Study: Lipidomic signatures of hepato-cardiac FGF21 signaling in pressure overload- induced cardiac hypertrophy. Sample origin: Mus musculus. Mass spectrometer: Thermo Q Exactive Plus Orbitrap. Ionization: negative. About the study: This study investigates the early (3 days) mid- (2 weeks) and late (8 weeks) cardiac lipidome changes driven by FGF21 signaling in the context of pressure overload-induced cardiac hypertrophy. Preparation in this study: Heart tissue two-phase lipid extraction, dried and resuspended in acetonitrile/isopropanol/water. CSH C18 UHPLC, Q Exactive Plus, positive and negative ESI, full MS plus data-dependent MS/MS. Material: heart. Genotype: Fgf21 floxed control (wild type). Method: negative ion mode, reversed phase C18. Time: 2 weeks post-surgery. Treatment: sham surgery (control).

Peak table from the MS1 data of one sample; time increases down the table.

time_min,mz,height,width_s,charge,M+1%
7.58,154.991,7.0e4,32,-,-
7.59,417.018,7.7e4,38,-,-
7.60,890.593,3.0e5,12,1,58
7.60,904.608,1.1e5,9,-,-
7.60,333.019,8.8e4,22,-,-
7.61,170.986,1.5e5,35,-,-
7.61,188.997,1.3e5,49,-,-
7.61,447.028,1.1e5,38,-,-
7.61,206.988,1.0e5,25,-,-
7.61,455.015,8.5e4,38,-,-
7.61,202.939,7.4e4,33,-,-
7.61,413.006,7.3e4,34,-,-
7.61,268.986,7.1e4,40,-,-
7.61,345.019,7.0e4,7,-,-
7.61,665.044,6.9e4,21,-,-
7.62,259.001,1.6e5,32,-,-
7.62,336.994,7.1e4,33,-,-
7.63,273.017,1.2e5,31,-,-
7.63,212.997,1.0e5,19,-,-
7.63,577.032,8.9e4,24,-,-
7.63,579.028,8.7e4,34,-,-
7.63,195.007,7.0e4,35,-,-
7.63,467.034,6.4e4,16,-,-
7.63,509.025,6.4e4,16,-,-
7.64,162.998,8.4e4,33,-,-
7.66,818.535,2.9e5,16,1,55
7.66,342.856,1.2e5,16,-,-
7.66,776.562,1.1e5,6,1,52
7.66,369.000,8.8e4,19,-,-
7.66,515.015,8.3e4,22,-,-
7.66,192.988,7.9e4,33,-,-
7.66,244.985,6.4e4,19,-,-
7.67,950.560,1.2e5,7,1,70
7.67,984.514,9.4e4,11,-,-
7.67,477.038,8.1e4,11,-,-
7.67,187.106,6.6e4,34,-,-
7.67,305.003,6.4e4,22,-,-
7.68,985.512,1.9e5,10,1,49
7.68,351.009,1.1e5,39,-,-
7.68,793.559,1.1e5,11,-,-
7.68,200.118,1.0e5,22,-,-
7.68,547.022,8.0e4,41,-,-
7.68,173.925,7.7e4,22,-,-
7.68,367.021,7.4e4,19,-,-
7.68,459.028,6.7e4,24,-,-
7.68,297.163,6.6e4,17,-,-
7.70,341.858,9.0e4,16,-,-
7.70,301.012,8.0e4,25,-,-
7.70,266.990,7.1e4,23,-,-
7.70,223.019,6.7e4,32,-,-
7.71,742.541,1.4e5,14,1,53
7.71,373.011,1.2e5,38,-,-
7.71,337.030,1.1e5,25,-,-
7.71,152.996,1.0e5,24,-,-
7.71,825.550,7.4e4,22,-,-
7.72,768.538,1.0e5,18,-,-
7.72,823.552,8.0e4,12,-,-
7.72,479.034,7.5e4,37,-,-
7.73,401.006,8.5e4,36,-,-
7.73,230.988,8.2e4,11,-,-
7.73,421.012,7.9e4,33,-,-
7.73,611.034,7.4e4,44,-,-
7.73,363.009,6.9e4,14,-,-
7.74,220.887,1.9e5,6,-,-
7.74,698.515,1.2e5,12,1,55
7.74,222.884,1.0e5,8,-,-
7.76,383.016,1.1e5,32,-,-
7.76,491.034,7.4e4,10,-,-
7.76,353.005,6.7e4,32,-,-
7.76,563.016,6.5e4,27,-,-
7.77,912.457,1.6e5,12,-,-
7.77,832.513,9.7e4,13,-,-
7.77,525.020,7.1e4,19,-,-
7.77,353.025,6.3e4,11,-,-
7.78,840.577,2.9e5,9,1,46
7.78,320.998,7.0e4,19,-,-
7.78,363.030,6.4e4,12,-,-
7.78,539.035,6.4e4,18,-,-
7.80,899.567,1.1e5,10,-,-
7.80,419.033,1.0e5,8,-,-
7.80,387.027,9.5e4,42,-,-
7.80,599.035,9.2e4,4,-,-
7.80,180.988,8.4e4,34,-,-
7.80,449.007,6.4e4,26,-,-
7.81,212.910,1.4e5,18,-,-
7.81,863.438,1.2e5,9,-,-
7.81,876.450,9.9e4,7,1,64
7.81,647.053,8.4e4,13,-,-
7.81,567.029,7.2e4,34,-,-
7.81,183.006,6.9e4,33,-,-
7.81,485.025,6.7e4,25,-,-
7.81,535.022,6.6e4,19,-,-
7.81,509.044,6.5e4,13,-,-
7.83,241.010,1.4e5,33,-,-
7.83,661.032,7.2e4,28,-,-
7.83,1001.507,7.2e4,8,-,-
7.83,607.041,6.7e4,28,-,-
7.83,637.051,6.4e4,14,-,-
7.83,711.029,6.3e4,8,-,-
7.83,391.003,6.3e4,19,-,-
7.84,856.600,1.4e5,9,-,-
7.84,230.988,7.7e4,8,-,-
7.85,737.555,9.3e4,9,-,-
7.85,555.029,7.4e4,8,-,-
7.86,867.596,7.0e4,8,-,-
7.87,791.565,3.1e5,24,-,-
7.87,890.466,1.7e5,11,1,66
7.87,782.535,1.0e5,9,-,-
7.87,888.450,8.0e4,18,-,-
7.87,587.036,7.5e4,17,-,-
7.89,625.050,6.8e4,37,-,-
7.89,651.048,6.5e4,11,-,-
7.90,731.489,2.0e5,8,1,43
7.90,311.169,1.5e5,62,-,-
7.90,568.495,9.4e4,10,-,-
7.90,641.045,8.2e4,38,-,-
7.91,911.567,3.2e5,9,1,61
7.91,736.552,1.6e5,11,-,-
7.91,545.026,1.0e5,40,-,-
7.93,793.551,9.1e4,8,-,-
7.93,367.004,8.2e4,21,-,-
7.94,844.536,1.1e5,14,-,-
7.94,876.469,9.5e4,6,-,-
7.94,559.041,8.2e4,72,-,-
7.94,399.010,7.6e4,28,-,-
7.95,892.405,1.3e5,12,-,-
7.95,815.504,1.3e5,14,-,-
7.95,892.535,9.5e4,8,-,-
7.96,561.037,1.0e5,30,-,-
7.96,252.991,7.7e4,42,-,-
7.96,659.036,7.1e4,12,-,-
7.96,949.474,6.4e4,11,-,-
7.97,745.846,1.8e5,6,1,41
7.97,889.405,1.7e5,9,-,-
7.97,325.185,1.5e5,26,-,-
7.97,760.530,1.2e5,9,-,-
7.97,187.941,8.4e4,19,-,-
7.98,220.887,1.3e5,6,-,-
7.98,527.035,8.2e4,24,-,-
7.98,327.233,6.5e4,8,-,-
7.99,814.501,2.7e5,10,-,-
7.99,799.550,1.5e5,11,-,-
7.99,285.000,6.9e4,14,-,-
7.99,597.056,6.5e4,14,-,-
7.99,671.036,6.3e4,32,-,-
8.01,894.445,3.6e5,14,-,-
8.01,747.179,1.6e5,8,-,-
8.01,890.404,1.1e5,9,-,-
8.01,600.522,9.0e4,8,-,-
8.01,449.007,6.5e4,15,-,-
8.02,363.029,6.5e4,8,-,-
8.03,215.009,2.4e5,40,-,-
8.03,160.973,1.8e5,7,-,-
8.03,904.608,9.1e4,10,-,-
8.04,839.591,1.6e5,10,-,-
8.04,493.031,7.2e4,5,-,-
8.06,399.011,1.2e5,9,-,-
8.06,513.019,7.1e4,10,-,-
8.06,605.027,6.6e4,19,-,-
8.06,591.048,6.3e4,24,-,-
8.07,639.047,7.4e4,7,-,-
8.07,557.025,7.3e4,48,-,-
8.07,577.032,7.2e4,5,-,-
8.07,245.004,6.6e4,12,-,-
8.07,284.998,6.5e4,12,-,-
8.08,1488.044,1.3e5,10,1,119
8.08,297.163,7.4e4,34,-,-
8.08,198.941,6.9e4,7,-,-
8.08,593.043,6.4e4,3,-,-
8.09,781.503,1.6e5,9,1,50
8.09,505.012,8.3e4,5,-,-
8.09,545.026,7.6e4,33,-,-
8.09,443.016,7.5e4,4,-,-
8.11,925.453,1.6e5,7,-,-
8.12,889.454,1.0e5,10,-,-
8.12,369.036,6.4e4,12,-,-
8.13,849.585,2.1e5,12,-,-
8.13,808.551,1.0e5,11,1,60
8.13,541.051,7.7e4,24,-,-
8.13,162.998,7.5e4,8,-,-
8.13,315.008,7.3e4,30,-,-
8.13,635.054,6.9e4,7,-,-
8.13,733.052,6.6e4,8,-,-
8.13,619.042,6.5e4,14,-,-
8.13,623.054,6.4e4,15,-,-
8.13,537.018,6.4e4,28,-,-
8.14,926.456,8.6e4,12,-,-
8.14,417.017,7.3e4,11,-,-
8.14,619.021,7.0e4,9,-,-
8.14,403.022,6.7e4,10,-,-
8.14,445.032,6.6e4,35,-,-
8.14,587.036,6.4e4,11,-,-
8.15,657.057,7.0e4,33,-,-
8.15,843.586,6.5e4,11,-,-
8.16,842.455,1.5e5,9,-,-
8.16,787.598,8.0e4,13,-,-
8.16,763.570,7.2e4,24,-,-
8.16,621.038,6.4e4,32,-,-
8.16,481.333,6.4e4,36,-,-
8.18,916.421,9.3e4,12,1,91
